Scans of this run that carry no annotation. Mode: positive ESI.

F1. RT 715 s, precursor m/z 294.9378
80.9477  5
90.9766  100
113.0710  22
143.8295  3
158.9642  33
169.0264  16
184.8886  32
185.0215  6
185.8888  4
187.0374  13
213.0159  34
231.0265  21
253.1191  3
254.0425  5

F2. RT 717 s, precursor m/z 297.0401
113.0708  72
171.0214  52
187.0162  33
189.0319  26
205.0269  8
212.0478  9
215.0110  100
228.0196  26
230.0350  4
233.0216  45
251.0352  3
256.0375  13
274.0246  13

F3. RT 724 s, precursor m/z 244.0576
88.9525  27
106.9632  5
114.9562  30
116.9516  5
132.9666  21
133.9743  5
160.9493  6
178.9596  100
179.9620  5
179.9794  5
180.9548  18
180.9837  10
196.9699  13
201.9754  14
203.0316  15
221.0424  48
239.0532  6
244.0585  6

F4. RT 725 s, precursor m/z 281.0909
84.9595  19
189.0542  3
199.0385  47
217.0491  100
235.0596  10
240.0649  11

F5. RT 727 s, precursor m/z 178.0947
56.9651  92
97.9913  77
98.9613  12
104.0362  20
113.0415  22
113.9638  6
116.0018  10
116.0460  12
116.9718  100
125.0513  9
127.0522  30
136.0575  10
139.9878  56

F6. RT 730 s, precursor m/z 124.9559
60.9579  36
72.0091  13
81.0143  100
83.0604  12
90.0196  69
99.0248  5
102.0220  5

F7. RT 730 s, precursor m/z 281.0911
84.9596  17
189.0544  3
199.0387  42
217.0493  100
235.0597  10
240.0651  13

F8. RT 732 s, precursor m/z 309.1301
113.0709  18
115.0868  4
137.0686  17
183.0108  8
202.8956  41
203.8965  9
220.9058  100
221.9061  37
222.9048  7
228.0199  7
238.9165  23
239.9170  8
243.9214  17
246.0304  12
263.9412  3
309.1306  63

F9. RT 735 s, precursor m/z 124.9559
56.0497  3
60.9579  32
72.0092  7
81.0143  100
83.0603  18
84.0444  3
90.0196  52
96.0442  4
97.0647  3
97.0759  3
102.0220  9

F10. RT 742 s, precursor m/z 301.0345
113.0710  100
114.0789  27
115.9794  4
170.9851  3
187.0164  15
188.0242  27
190.0034  4
202.0029  7
205.0273  7
208.0143  6
214.0038  4
220.0143  3
225.8865  4
235.8709  7
236.8726  3
253.8806  3
260.0089  14

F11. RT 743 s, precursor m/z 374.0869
113.0709  100
114.0790  23
115.0871  4
170.9851  3
187.0164  62
188.0242  41
202.0030  16
204.0187  4
205.0268  20
208.0133  4
214.0037  4
222.0303  4
248.0443  11
253.8800  14
260.0084  60
268.0607  4
279.8948  5
284.0932  11

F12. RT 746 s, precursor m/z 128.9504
58.0654  4
85.0068  100
86.0063  86
88.0756  22
93.0201  7
94.0121  20
95.0115  23
97.0153  10
101.0709  3
111.9683  48
112.0999  3
122.0194  11

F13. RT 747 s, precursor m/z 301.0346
113.0709  100
114.0788  28
115.9793  3
170.9847  5
187.0163  20
188.0242  28
190.0033  3
202.0033  7
205.0270  8
208.0139  6
214.0036  3
235.8700  5
236.8773  5
253.8811  5
254.8875  5
260.0090  12

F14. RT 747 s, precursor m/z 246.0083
113.0709  12
128.9510  18
146.9620  16
176.9719  100
180.9551  13
186.0083  49
193.0029  34
194.9823  38
195.0718  12
203.9038  12
204.0188  39
204.9669  6
204.9827  27
205.0562  20
222.0297  36
222.9930  64
223.0665  56
246.0096  5

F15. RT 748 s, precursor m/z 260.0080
113.0709  100
114.0789  20
149.0122  6
173.0004  4
173.0232  4
177.0072  9
187.0160  5
188.0242  16
191.0115  6
205.0269  4
208.0136  4

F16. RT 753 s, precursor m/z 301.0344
113.0709  100
114.0789  29
115.9794  3
170.9852  6
187.0163  29
188.0242  28
200.0239  3
202.0032  8
205.0267  11
208.0141  8
214.0038  5
220.0141  4
228.0424  3
236.8781  6
253.8804  6
254.8874  6
260.0086  15

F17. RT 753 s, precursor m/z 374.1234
113.0709  88
114.0789  23
187.0163  100
188.0242  37
190.0043  7
200.0240  9
202.0034  10
204.0192  10
205.0264  30
208.0138  9
214.0034  9
222.0296  15
235.8699  9
248.0453  12
253.8805  51
260.0091  56
279.8959  30
284.0921  19

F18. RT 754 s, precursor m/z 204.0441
113.9636  5
121.9577  28
133.0078  5
139.9689  4
139.9817  5
145.0075  36
151.0181  9
163.0179  100
181.0286  45
186.0338  3
192.1163  5
204.0445  4

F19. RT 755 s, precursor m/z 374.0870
113.0709  100
114.0789  33
187.0163  93
188.0243  45
200.0241  11
202.0034  14
204.0188  9
205.0269  37
208.0141  10
214.0026  6
228.0423  9
235.8698  13
248.0451  16
253.8807  73
260.0091  64
276.8971  12
279.8960  50
284.0928  18

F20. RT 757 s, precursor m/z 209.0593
84.9597  100
102.9702  14
117.9594  13
120.9807  4
123.0232  9
125.9862  29
126.9561  8
126.9719  13
135.0232  32
135.9700  4
140.9512  4
143.9968  26
144.9803  6
153.0338  13
161.0390  5
167.9963  5
173.0388  18
209.0599  42

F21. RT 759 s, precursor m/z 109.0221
50.0471  6
68.0029  6
86.0062  67
87.0041  100
95.0118  7
96.0093  11

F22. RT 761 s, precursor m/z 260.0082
85.0762  3
113.0709  100
114.0789  22
115.9791  3
149.0121  4
170.9850  3
173.0009  6
177.0072  7
187.0165  5
188.0241  19
191.0114  5
202.0032  4
208.0138  4

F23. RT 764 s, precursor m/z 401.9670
113.0709  22
171.0213  23
187.0163  17
189.0319  13
205.0267  5
215.0111  100
233.0218  55
256.0376  11
264.8741  9
282.8829  6
304.9512  8
308.8071  4

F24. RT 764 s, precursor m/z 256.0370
85.0759  4
113.0709  64
171.0214  100
173.0007  4
187.0164  59
189.0319  52
205.0269  15
212.0479  8
215.0110  56
233.0215  30

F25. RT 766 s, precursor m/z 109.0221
63.9920  5
86.0063  100
87.0040  76
95.0116  10
96.0093  13

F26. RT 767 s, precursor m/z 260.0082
113.0709  100
114.0789  22
149.0119  5
170.9851  4
173.0010  6
177.0067  6
187.0168  6
188.0240  19
191.0113  7
202.0032  3
208.0137  4

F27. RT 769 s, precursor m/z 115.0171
56.0498  13
58.0654  100
87.0916  67

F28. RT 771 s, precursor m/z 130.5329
77.9986  7
86.0062  3
87.0038  100
96.0091  10
113.9635  55

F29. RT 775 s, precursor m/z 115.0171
56.0498  15
58.0654  100
71.0292  3
87.0916  66

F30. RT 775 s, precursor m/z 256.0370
85.0760  4
113.0709  72
171.0214  100
173.0002  4
187.0163  59
189.0319  56
205.0269  14
212.0480  6
215.0112  58
233.0217  31
256.0372  3

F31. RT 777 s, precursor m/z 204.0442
111.9684  5
113.9637  6
121.9576  21
133.0078  5
139.9678  4
139.9820  25
145.0076  37
151.0180  8
163.0179  100
181.0286  46
186.0339  3

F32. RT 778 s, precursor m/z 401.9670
113.0709  18
171.0212  21
187.0166  14
189.0316  10
215.0112  100
233.0219  48
256.0384  7
264.8738  11
304.9510  8

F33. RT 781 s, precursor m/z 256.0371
85.0761  5
113.0709  80
171.0215  100
173.0010  4
187.0163  62
189.0320  57
205.0270  14
212.0480  8
215.0111  60
233.0218  34
256.0381  3

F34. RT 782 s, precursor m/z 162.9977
80.9313  8
80.9450  10
97.0077  5
98.9557  3
105.0335  33
116.9661  17
121.0945  6
121.9577  82
133.0075  4
137.0393  3
138.9856  4
139.1050  3
139.9686  13
139.9820  100
140.0296  10
145.0076  14
151.0183  7

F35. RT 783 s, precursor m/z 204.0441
113.9638  5
121.9578  20
133.0076  6
139.9821  34
145.0075  38
151.0182  8
163.0179  100
181.0286  46

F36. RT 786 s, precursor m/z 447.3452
112.0551  5
130.0465  5
228.7649  6
253.8803  6
261.8438  5
304.9523  52
307.9384  12
308.8072  10
315.9449  9
321.9546  100
322.9614  6
349.9491  25
350.8188  12
382.8448  8

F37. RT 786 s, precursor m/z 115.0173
56.0498  13
58.0654  100
71.0291  4
87.0917  69

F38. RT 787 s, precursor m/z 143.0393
56.9651  8
70.0126  8
78.9970  4
79.0178  65
88.0231  61
97.0076  11
97.0284  4
102.0130  6
118.9675  5
120.0236  100
143.0402  4

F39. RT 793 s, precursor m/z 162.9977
80.9313  4
80.9451  9
97.0076  5
98.9554  3
105.0335  25
116.9662  18
121.0946  3
121.9578  60
138.9861  5
139.9821  100
140.0297  5
145.0076  11
151.0180  8

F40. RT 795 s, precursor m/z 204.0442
121.9578  15
133.0077  4
139.9821  35
145.0076  33
151.0181  8
162.0306  3
163.0179  100
181.0286  45

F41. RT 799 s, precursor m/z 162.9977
80.9313  5
80.9450  8
97.0077  5
105.0334  25
116.9662  20
121.9578  57
138.9858  5
139.9821  100
140.0297  6
145.0075  13
151.0181  7

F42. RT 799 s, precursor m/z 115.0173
56.0498  12
58.0654  100
71.0290  4
87.0916  66

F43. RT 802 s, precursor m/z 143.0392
56.9651  3
70.0126  3
78.9970  5
79.0178  31
88.0231  28
97.0076  11
102.0130  6
118.9677  3
120.0236  100
143.0400  4

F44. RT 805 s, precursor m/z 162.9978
80.9313  5
80.9451  8
97.0076  6
98.9554  3
105.0334  29
116.9661  19
121.9578  59
138.9857  5
139.9820  100
140.0300  4
145.0076  14
151.0180  8

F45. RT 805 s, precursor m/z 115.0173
56.0498  13
58.0654  100
71.0291  3
87.0916  67

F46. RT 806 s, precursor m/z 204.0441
121.9578  13
133.0075  5
139.9820  31
145.0075  35
151.0181  8
162.0308  3
163.0178  100
181.0286  48

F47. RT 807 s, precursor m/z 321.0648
70.9890  4
199.0092  6
211.0076  8
224.9276  17
228.9684  19
229.0185  100
246.8573  17
246.9794  40
249.7498  4
250.9436  9
256.8405  26
273.8556  5
274.8528  43

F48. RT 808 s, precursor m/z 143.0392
78.9970  4
79.0178  19
88.0231  21
97.0076  11
102.0130  6
118.9677  4
120.0235  100
143.0401  3

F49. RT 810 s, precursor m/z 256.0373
113.0710  86
135.0230  6
171.0215  100
173.9107  5
187.0164  75
189.0317  56
205.0269  15
212.0471  5
214.9350  3
214.9904  9
215.0107  66
232.9206  3
233.0013  4
233.0211  28

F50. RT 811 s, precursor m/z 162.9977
80.9313  5
80.9450  8
97.0074  7
105.0334  31
116.9661  19
121.9577  66
133.0077  4
135.0321  4
137.0387  4
138.9857  5
139.9820  100
140.0295  3
145.0074  18
151.0180  9

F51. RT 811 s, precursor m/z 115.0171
56.0498  11
58.0654  100
71.0290  4
87.0916  65

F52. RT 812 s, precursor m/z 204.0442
121.9578  11
133.0076  5
139.9821  24
145.0076  34
151.0181  9
162.0307  3
163.0179  100
181.0286  46

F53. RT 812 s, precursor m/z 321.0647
113.9637  5
149.0119  6
153.8425  4
199.0091  9
211.0079  10
212.0520  5
224.9269  17
228.9683  46
229.0186  100
246.8578  5
246.9792  58
250.9435  6
256.8413  20
274.8515  31
280.9528  7
302.9828  5

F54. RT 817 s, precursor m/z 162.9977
80.9313  6
80.9450  9
97.0075  8
105.0335  36
116.9661  18
121.9578  68
125.0026  3
133.0076  7
135.0229  4
135.0321  3
137.0384  4
138.9859  4
139.9820  100
140.0298  4
145.0076  23
151.0181  12

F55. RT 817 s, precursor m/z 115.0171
56.0498  13
58.0654  100
71.0292  5
87.0917  66

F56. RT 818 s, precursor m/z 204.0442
121.9578  9
133.0077  5
139.9820  17
145.0075  33
151.0182  8
162.0305  4
163.0178  100
181.0286  44

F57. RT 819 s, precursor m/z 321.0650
149.0131  4
150.0000  3
199.0077  7
211.0078  13
224.9271  8
228.9683  41
229.0184  100
246.9788  77
250.9426  4
256.8400  7
274.8514  19
280.9521  4

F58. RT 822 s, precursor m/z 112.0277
56.9650  26
70.9418  19
70.9579  8
75.0096  15
84.0150  100
88.0039  14
88.0231  8
89.0019  13
90.0150  3
93.0203  91
97.0096  16
98.0072  11

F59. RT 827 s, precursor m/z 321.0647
145.1789  3
149.0122  5
149.0231  3
211.0085  13
224.9268  5
228.9684  57
229.0182  79
245.9488  3
246.9793  100
274.8523  5

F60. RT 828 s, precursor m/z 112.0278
56.9651  24
57.0339  3
70.9418  17
70.9578  3
75.0098  17
79.0179  5
84.0150  100
88.0043  8
88.0233  4
89.0019  9
90.0149  5
93.0203  80
97.0094  6
98.0071  9
99.0203  5

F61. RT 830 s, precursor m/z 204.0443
121.9577  6
133.0076  5
139.9821  9
145.0075  29
151.0181  9
162.0310  4
163.0179  100
181.0286  49

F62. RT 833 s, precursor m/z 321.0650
131.0009  3
149.0122  13
196.2141  3
199.0081  12
211.0075  14
228.9685  78
229.0183  100
246.9793  100
274.8507  3

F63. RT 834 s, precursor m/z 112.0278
56.9651  22
70.9418  13
70.9581  5
74.9754  4
75.0097  18
79.0180  6
84.0150  100
88.0043  6
89.0019  4
90.0151  6
93.0203  92
97.0097  6
98.0073  6
99.0202  5

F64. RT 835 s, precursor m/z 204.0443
121.9576  4
133.0076  5
139.9821  7
145.0076  31
151.0182  9
162.0311  4
163.0179  100
181.0287  48

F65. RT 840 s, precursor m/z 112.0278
56.9651  20
57.0338  3
70.9419  7
75.0097  13
84.0150  100
90.0149  5
93.0203  81
97.0095  3

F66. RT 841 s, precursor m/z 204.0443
121.9576  3
133.0072  5
139.9821  4
145.0075  30
151.0181  8
162.0309  5
163.0178  100
181.0286  46

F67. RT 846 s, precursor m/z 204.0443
133.0076  5
139.9821  3
145.0075  35
151.0179  9
162.0302  5
163.0177  100
181.0285  47

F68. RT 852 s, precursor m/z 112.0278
56.9651  17
70.9419  3
75.0097  16
84.0150  100
90.0150  6
93.0202  75
99.0202  5

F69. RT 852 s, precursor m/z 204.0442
133.0073  5
145.0075  33
151.0180  8
158.9804  6
163.0177  100
181.0286  43

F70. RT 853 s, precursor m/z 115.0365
56.0498  14
58.0654  100
72.9372  9
87.0916  69

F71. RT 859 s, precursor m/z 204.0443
145.0074  29
151.0182  8
158.9803  9
160.9799  6
162.0311  5
163.0178  100
181.0287  45

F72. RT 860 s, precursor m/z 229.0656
113.9637  11
131.9743  6
135.0233  8
142.9818  12
153.0338  5
154.9818  58
155.0294  16
163.9402  4
164.9846  19
168.9972  7
172.9924  28
173.0391  13
180.9973  23
188.0007  7
199.0078  94
205.9876  19
209.0598  100
211.0079  28

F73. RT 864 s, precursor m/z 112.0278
56.9651  17
75.0097  17
84.0149  100
90.0150  6
93.0202  77
99.0202  3

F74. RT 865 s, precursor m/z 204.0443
81.0005  5
145.0075  33
151.0181  9
158.9806  13
159.9823  6
162.0310  5
163.0178  100
181.0286  46
184.9482  5

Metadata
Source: Ursus arctos
MS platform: Q Exactive
Preparation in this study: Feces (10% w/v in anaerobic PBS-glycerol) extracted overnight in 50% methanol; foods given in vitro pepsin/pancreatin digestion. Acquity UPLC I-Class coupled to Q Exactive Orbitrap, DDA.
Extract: 50% methanol
Material: feces
Method: LC-MS/MS, Q Exactive, DDA
Project: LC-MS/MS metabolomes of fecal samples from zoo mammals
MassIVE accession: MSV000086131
